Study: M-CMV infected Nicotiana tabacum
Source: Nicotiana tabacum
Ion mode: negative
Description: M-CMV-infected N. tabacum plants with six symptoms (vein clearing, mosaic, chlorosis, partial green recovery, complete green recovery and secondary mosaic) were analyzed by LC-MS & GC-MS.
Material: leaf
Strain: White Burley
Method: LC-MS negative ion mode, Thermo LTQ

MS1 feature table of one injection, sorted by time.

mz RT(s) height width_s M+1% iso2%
221.0 208 1.2e4 2 12 -
518.1 208 1.1e4 2 - -
601.1 210 5.7e3 2 37 -
549.3 211 5.6e3 3 30 15
299.3 212 6.5e3 2 - -
220.9 213 7.2e3 2 - -
884.4 213 6.6e3 2 51 20
490.4 215 8.0e3 3 29 8
299.2 216 6.3e3 2 23 -
835.4 217 1.5e4 2 48 -
535.3 217 7.6e3 3 39 -
983.3 217 7.6e3 6 50 22
413.2 218 3.8e4 2 25 -
456.9 218 6.9e3 2 21 16
431.3 218 5.7e3 3 27 -
228.2 218 5.4e3 2 - -
821.3 220 3.3e5 2 43 13
843.2 220 1.0e4 2 54 21
895.4 220 7.4e3 2 59 20
820.7 221 2.5e4 2 - -
698.4 221 1.8e4 3 34 9
603.0 221 5.5e3 2 36 -
488.4 222 5.8e3 2 38 -
884.3 224 1.1e4 2 39 13
803.3 225 1.6e4 3 44 14
819.3 226 6.6e3 3 - -
938.2 226 7.8e3 2 54 16
821.3 228 9.2e3 3 45 -
852.4 228 6.3e3 2 45 19
453.4 229 5.8e3 2 24 -
835.4 229 2.8e5 2 46 13
857.2 229 7.0e3 2 37 12
815.3 230 6.0e3 3 - -
285.2 231 1.1e4 2 22 7
369.1 232 3.4e4 2 18 -
805.3 233 1.8e4 2 46 14
413.2 236 8.6e3 2 19 -
357.2 237 9.9e3 2 18 10
803.4 237 5.6e3 2 41 -
621.1 238 9.7e3 2 35 11
